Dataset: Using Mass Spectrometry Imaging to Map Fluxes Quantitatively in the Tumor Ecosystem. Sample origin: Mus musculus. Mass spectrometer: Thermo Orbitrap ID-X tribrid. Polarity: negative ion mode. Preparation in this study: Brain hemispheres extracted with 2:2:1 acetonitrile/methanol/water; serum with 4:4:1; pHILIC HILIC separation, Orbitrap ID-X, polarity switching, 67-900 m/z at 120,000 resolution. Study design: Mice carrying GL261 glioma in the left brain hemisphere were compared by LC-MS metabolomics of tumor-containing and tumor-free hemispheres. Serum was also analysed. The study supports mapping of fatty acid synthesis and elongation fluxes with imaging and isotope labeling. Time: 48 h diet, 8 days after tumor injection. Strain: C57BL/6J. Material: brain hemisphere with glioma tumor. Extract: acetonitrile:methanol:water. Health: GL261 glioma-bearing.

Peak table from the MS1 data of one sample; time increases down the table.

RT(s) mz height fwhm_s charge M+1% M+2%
230 87.009 8.7e3 32 1 9 -
230 88.040 6.2e3 57 - - -
230 83.014 6.0e3 21 - - -
230 198.954 5.8e3 43 - - -
230 155.046 4.3e3 30 - - -
230 253.032 3.9e3 26 - - -
230 347.026 3.0e3 17 1 38 -
230 365.036 2.9e3 17 - - -
230 167.058 2.9e3 28 - - -
230 257.026 2.7e3 41 - - -
230 371.975 1.9e3 19 - - -
230 194.991 1.8e3 30 - - -
232 111.009 3.7e4 41 1 7 3
232 152.029 3.2e4 6 1 10 -
232 134.894 1.3e4 8 - - -
232 709.349 1.3e4 21 - - -
232 157.123 8.7e3 44 - - -
232 114.936 5.3e3 9 - - -
232 136.891 4.2e3 8 - - -
232 103.043 3.1e3 22 - - -
232 78.706 2.2e3 24 - - -
232 722.680 2.2e3 15 - - -
232 192.911 2.1e3 32 - - -
232 94.985 2.0e3 9 - - -
234 709.013 2.9e4 19 1 7 -
234 152.996 1.3e4 20 - - -
234 717.694 8.9e3 13 3 90 -
234 718.021 8.1e3 15 3 71 -
234 709.688 6.1e3 28 - - -
234 225.035 1.9e3 33 - - -
234 716.041 1.8e3 11 - - -
235 142.998 1.1e4 19 - - -
235 98.025 3.6e3 33 - - -
235 708.007 2.9e3 13 - - -
235 78.707 2.3e3 8 - - -
235 78.743 2.1e3 26 - - -
235 717.381 1.8e3 15 - - -
237 154.036 2.0e4 13 - - -
237 108.020 1.2e4 13 - - -
237 155.039 7.4e3 13 1 18 -
237 707.673 3.2e3 11 3 90 -
237 152.023 2.1e3 19 - - -
239 153.033 4.0e4 15 - - -
239 135.894 8.8e3 7 - - -
239 116.071 7.9e3 15 - - -
239 103.042 3.6e3 18 - - -
239 109.023 2.9e3 13 - - -
239 214.022 2.1e3 17 - - -
241 708.349 3.9e4 14 1 32 -
241 114.936 5.3e3 27 - - -
241 124.988 2.6e3 22 - - -
241 76.972 1.8e3 15 - - -
243 178.072 2.1e4 13 1 6 -
243 96.970 1.8e4 9 - - -
243 717.686 3.9e3 20 - - -
243 707.680 2.5e3 13 3 115 -
243 148.033 2.4e3 19 - - -
243 187.003 2.2e3 15 - - -
243 342.566 2.2e3 11 - - -
243 162.077 2.2e3 13 - - -
243 117.001 2.0e3 33 - - -
243 144.103 1.9e3 11 - - -
243 686.138 1.8e3 9 - - -
245 158.118 6.9e3 15 - - -
245 134.074 4.8e3 13 - - -
245 152.048 3.6e3 13 - - -
245 160.098 3.1e3 13 - - -
245 196.065 3.0e3 13 - - -
245 149.045 3.0e3 16 - - -
245 131.084 2.2e3 22 - - -
246 90.028 3.5e4 48 - - -
246 135.031 2.8e4 9 - - -
246 130.084 5.8e3 9 - - -
246 130.091 5.7e3 9 - - -
246 135.029 4.8e3 13 - - -
246 202.108 3.9e3 18 - - -
246 211.996 2.7e3 16 - - -
246 116.934 2.6e3 82 - - -
246 173.056 2.2e3 9 - - -
246 154.045 1.9e3 11 - - -
246 196.056 1.9e3 52 - - -
248 272.086 3.6e4 11 1 20 -
248 126.905 2.3e4 130 - - -
248 267.067 1.7e4 12 - - -
248 132.868 1.2e4 13 - - -
248 98.967 1.1e4 11 - - -
248 173.495 9.5e3 16 - - -
248 99.008 9.5e3 38 - - -
248 208.983 8.8e3 12 - - -
248 134.865 7.9e3 16 - - -
248 267.065 6.0e3 12 - - -
248 625.042 4.0e3 23 - - -
248 137.038 3.5e3 12 - - -
248 226.008 3.5e3 11 - - -
248 227.202 3.3e3 20 - - -
248 325.032 3.2e3 12 - - -
248 136.862 3.0e3 18 - - -
248 540.173 2.9e3 9 - - -
248 309.060 2.8e3 11 - - -
248 187.097 2.4e3 31 - - -
248 350.108 2.2e3 11 - - -
248 108.029 2.1e3 26 - - -
248 138.890 2.0e3 25 - - -
248 507.168 1.9e3 7 - - -
250 308.067 2.3e4 12 - - -
250 123.902 2.2e4 87 - - -
250 135.895 1.8e4 22 - - -
250 152.996 1.8e4 9 1 19 -
250 276.104 1.7e4 11 1 18 -
250 105.019 1.6e4 28 - - -
250 156.006 1.0e4 29 - - -
250 306.060 9.5e3 12 - - -
250 309.070 9.1e3 11 - - -
250 310.064 9.0e3 11 1 30 20
250 77.970 8.9e3 16 - - -
250 307.063 8.1e3 12 - - -
250 92.928 6.6e3 11 - - -
250 136.034 6.6e3 5 - - -
250 125.899 6.1e3 42 - - -
250 155.002 5.5e3 63 - - -
250 310.074 5.5e3 12 - - -
250 237.025 4.9e3 18 - - -
250 121.029 4.8e3 22 - - -
250 614.287 4.7e3 18 2 62 -
250 165.040 4.0e3 35 - - -
250 359.125 3.9e3 7 - - -
250 577.153 3.9e3 5 - - -
250 579.159 2.7e3 9 - - -
250 569.166 2.7e3 23 - - -
250 311.077 2.6e3 12 - - -
250 578.156 2.5e3 11 - - -
250 192.033 2.5e3 30 - - -
250 580.163 2.4e3 7 - - -
250 573.139 2.0e3 7 - - -
250 535.155 1.8e3 9 - - -
250 212.999 1.8e3 25 - - -
250 542.180 1.8e3 9 - - -
252 173.009 3.6e4 11 - - -
252 76.969 3.5e4 11 - - -
252 83.025 1.3e4 29 - - -
252 272.084 8.7e3 11 - - -
252 632.174 8.1e3 25 1 53 -
252 94.925 6.3e3 12 - - -
252 140.986 5.6e3 56 - - -
252 571.132 4.1e3 9 1 50 -
252 576.149 3.6e3 9 - - -
252 174.956 3.5e3 20 - - -
252 217.003 3.1e3 25 - - -
252 819.387 3.1e3 9 3 104 -
252 307.054 3.0e3 11 - - -
252 308.057 2.7e3 12 - - -
252 74.991 2.7e3 50 - - -
252 162.982 2.7e3 61 - - -
252 156.946 2.7e3 18 - - -
252 621.545 2.5e3 16 - - -
252 123.901 2.5e3 33 - - -
252 574.140 2.3e3 11 - - -
252 163.024 2.2e3 7 - - -
254 226.991 3.0e4 11 1 9 34
254 210.983 2.9e4 25 1 8 -
254 89.024 2.8e4 12 - - -
254 134.893 2.4e4 20 - - -
254 129.018 1.7e4 22 - - -
254 233.013 1.3e4 16 - - -
254 215.006 1.0e4 23 - - -
254 226.989 9.7e3 12 - - -
254 132.900 8.2e3 31 - - -
254 137.892 6.1e3 31 - - -
254 614.537 5.1e3 14 - - -
254 226.987 4.7e3 9 - - -
254 233.012 3.4e3 20 - - -
254 93.019 3.2e3 11 - - -
254 239.140 2.5e3 52 - - -
254 115.004 2.5e3 29 - - -
254 234.029 2.3e3 22 - - -
254 241.217 1.8e3 14 - - -
255 112.988 2.0e4 39 1 9 -
255 139.043 1.2e4 7 - - -
255 125.900 9.2e3 40 - - -
255 173.496 8.3e3 29 - - -
255 175.063 8.1e3 7 - - -
255 233.007 7.8e3 20 - - -
255 103.022 5.9e3 29 - - -
255 231.000 5.6e3 23 - - -
255 226.009 4.5e3 16 - - -
255 127.897 3.6e3 50 - - -
255 100.012 3.5e3 31 - - -
255 230.003 2.6e3 13 - - -
255 101.061 2.6e3 11 - - -
257 111.009 3.9e4 20 1 8 -
257 173.057 1.7e4 9 - - -
257 174.060 1.2e4 9 - - -
257 138.040 9.6e3 7 - - -
257 187.098 6.8e3 11 - - -
257 227.006 6.5e3 25 - - -
257 232.033 6.1e3 23 - - -
257 119.035 5.7e3 14 - - -
257 116.025 5.2e3 46 - - -
257 148.015 5.1e3 20 - - -
257 142.997 4.2e3 23 - - -
257 96.985 4.0e3 15 - - -
257 176.067 3.2e3 7 - - -
257 236.041 2.1e3 22 - - -
257 124.040 1.9e3 72 - - -
257 259.130 1.9e3 9 - - -
259 131.091 1.6e4 13 - - -
259 149.045 1.0e4 11 - - -
259 209.989 6.1e3 27 - - -
259 137.036 6.0e3 7 - - -
259 179.056 5.6e3 9 - - -
259 614.540 4.3e3 11 - - -
259 131.026 3.1e3 61 - - -
259 266.090 2.9e3 13 - - -
259 87.003 2.8e3 38 - - -
259 117.001 2.8e3 22 - - -
259 74.991 2.3e3 28 - - -
261 98.967 2.3e4 22 - - -
261 231.010 2.2e4 22 - - -
261 119.035 2.2e4 7 - - -
261 112.988 2.0e4 9 - - -
261 94.925 1.7e4 9 - - -
261 163.061 1.6e4 7 - - -
261 149.046 1.4e4 11 - - -
261 232.004 1.3e4 23 - - -
261 196.065 9.3e3 13 - - -
261 83.014 7.0e3 20 - - -
261 234.010 7.0e3 20 - - -
261 132.030 5.6e3 16 - - -
261 75.009 5.2e3 11 - - -
261 174.957 4.2e3 13 - - -
261 248.054 3.8e3 22 - - -
261 211.996 3.2e3 11 - - -
261 130.957 3.1e3 18 - - -
261 225.026 2.8e3 9 - - -
261 101.061 2.7e3 30 - - -
261 229.022 2.3e3 20 - - -
261 108.902 2.2e3 9 - - -
261 239.004 2.0e3 13 - - -
261 96.993 2.0e3 18 - - -
261 171.103 1.9e3 38 - - -
261 119.947 1.9e3 9 - - -
261 223.029 1.8e3 11 - - -
263 132.868 2.8e4 18 - - -
263 92.928 2.5e4 14 - - -
263 232.013 2.0e4 23 - - -
263 197.808 1.6e4 22 - - -
263 187.061 1.5e4 9 - - -
263 199.038 1.5e4 7 - - -
263 246.057 1.3e4 16 - - -
263 195.811 1.1e4 22 - - -
263 163.025 1.1e4 5 - - -
263 148.043 9.7e3 7 - - -
263 134.866 9.4e3 16 - - -
263 124.988 9.0e3 20 - - -
263 199.805 8.6e3 9 - - -
263 327.057 8.5e3 7 - - -
263 328.060 6.3e3 7 - - -
263 312.909 5.9e3 16 1 34 48
263 331.070 5.5e3 7 - - -
263 181.028 5.0e3 9 - - -
263 133.014 4.9e3 11 - - -
263 330.067 4.7e3 7 - - -
263 245.007 4.5e3 22 - - -
263 143.071 4.1e3 11 - - -
263 172.001 3.7e3 11 - - -
263 176.019 3.5e3 16 - - -
263 329.064 3.2e3 7 - - -
263 650.134 3.1e3 22 - - -
263 205.083 2.7e3 11 - - -
263 209.067 2.6e3 11 - - -
263 330.919 2.1e3 9 - - -
263 145.062 2.0e3 15 - - -
263 288.909 1.8e3 33 - - -
264 135.895 1.6e4 5 - - -
264 134.865 1.4e4 18 - - -
264 179.029 1.1e4 11 - - -
264 201.035 7.1e3 9 - - -
264 136.863 6.0e3 20 - - -
264 152.047 5.4e3 20 - - -
264 650.141 5.0e3 18 1 50 38
264 286.912 4.2e3 15 - - -
264 228.987 3.7e3 25 - - -
264 288.778 3.4e3 20 - - -
264 212.023 3.4e3 9 - - -
264 215.034 2.6e3 13 - - -
264 162.839 2.4e3 9 - - -
264 160.842 2.3e3 20 - - -
264 103.004 2.0e3 17 - - -
264 96.009 1.9e3 36 - - -
266 208.935 2.5e4 16 - - -
266 163.061 1.7e4 9 1 8 -
266 181.029 1.6e4 9 1 15 19
266 210.932 9.4e3 16 - - -
266 110.976 3.9e3 7 - - -
266 98.025 3.3e3 16 - - -
266 604.283 2.7e3 28 - - -
266 708.676 2.7e3 20 - - -
266 169.834 2.1e3 18 - - -
266 142.051 2.0e3 37 - - -
268 172.957 7.4e3 9 - - -
268 80.965 4.5e3 13 - - -
268 93.019 3.4e3 13 - - -
268 209.934 2.8e3 16 - - -
268 88.004 2.4e3 15 - - -
268 89.026 1.9e3 13 - - -
270 383.047 7.0e3 27 1 14 -
270 75.009 5.7e3 17 - - -
270 149.047 5.1e3 11 - - -
270 604.031 3.4e3 11 2 75 -
270 150.040 3.2e3 56 - - -
270 396.864 2.2e3 8 - - -
270 335.902 2.2e3 26 - - -
272 194.906 2.1e4 42 - - -
272 632.175 1.0e4 49 - - -
272 147.028 8.0e3 8 - - -
272 254.012 7.5e3 9 - - -
272 88.040 3.6e3 11 - - -
272 112.984 3.2e3 15 - - -
272 414.876 3.1e3 51 - - -
272 222.098 3.0e3 11 - - -
272 372.970 2.9e3 19 - - -
272 144.975 2.0e3 17 - - -
272 361.007 1.8e3 8 - - -
274 128.035 1.3e4 48 - - -
274 116.050 1.1e4 8 - - -
274 83.025 1.0e4 6 - - -
274 77.970 8.3e3 9 - - -
274 130.023 5.9e3 9 - - -
274 401.057 3.9e3 44 - - -
274 99.020 3.7e3 21 - - -
274 155.947 3.0e3 13 - - -
274 91.050 2.3e3 11 - - -
274 93.973 1.8e3 15 - - -
276 242.078 3.1e4 6 1 16 11
276 88.040 2.9e4 11 1 9 -
276 116.928 2.8e4 45 - - -
276 126.905 2.5e4 83 - - -
276 131.046 1.3e4 9 1 18 11
276 130.931 5.2e3 17 - - -
276 383.047 4.1e3 17 1 24 -
276 121.041 3.6e3 34 - - -
276 93.019 3.6e3 19 - - -
276 103.042 3.2e3 13 - - -
276 252.066 2.9e3 13 - - -
276 253.069 2.6e3 9 - - -
276 254.073 2.3e3 11 - - -
278 172.958 3.6e4 17 - - -
278 225.065 2.0e4 11 1 12 -
278 112.052 1.5e4 31 - - -
278 142.066 1.1e4 8 - - -
278 165.040 9.6e3 17 - - -
278 260.036 8.5e3 15 - - -
278 157.123 7.3e3 13 - - -
278 247.095 7.1e3 11 - - -
278 152.047 6.9e3 15 - - -
278 78.967 6.0e3 11 - - -
278 251.109 5.1e3 11 - - -
278 96.985 4.5e3 23 - - -
278 148.033 4.0e3 24 - - -
278 100.986 3.8e3 19 - - -
278 189.077 3.5e3 13 - - -
278 117.929 3.0e3 53 - - -
278 195.906 3.0e3 34 - - -
278 603.786 2.4e3 13 2 109 -
278 390.980 2.2e3 17 - - -
278 253.031 2.1e3 17 - - -
278 294.179 1.8e3 121 - - -
279 95.980 3.0e4 17 - - -
279 93.001 2.7e4 49 - - -
279 243.062 2.0e4 11 1 12 -
279 139.043 1.4e4 6 - - -
279 123.045 1.3e4 7 - - -
279 249.102 9.0e3 11 - - -
279 248.099 8.4e3 11 - - -
279 377.048 8.1e3 9 - - -
279 250.105 7.8e3 11 - - -
279 429.155 5.4e3 7 1 26 -
279 121.029 4.4e3 17 - - -
279 246.092 4.4e3 11 - - -
279 245.088 3.9e3 11 - - -
279 159.093 3.8e3 11 - - -
279 110.036 3.7e3 11 - - -
279 407.173 3.4e3 9 1 37 -
279 152.996 3.2e3 9 - - -
279 148.040 3.0e3 70 - - -
279 288.085 2.9e3 13 - - -
279 156.006 2.8e3 9 - - -
279 248.079 2.6e3 9 - - -
279 74.025 2.1e3 30 - - -
279 239.140 1.8e3 62 - - -
279 109.041 1.8e3 15 - - -
281 135.028 3.2e4 6 - - -
281 203.078 1.2e4 7 1 24 20
281 138.040 8.9e3 7 1 17 -
281 283.068 4.6e3 11 1 31 -
281 414.171 4.2e3 13 - - -
281 293.073 3.6e3 9 - - -
281 249.083 3.0e3 9 - - -
281 292.069 3.0e3 9 - - -
281 291.066 2.9e3 11 - - -
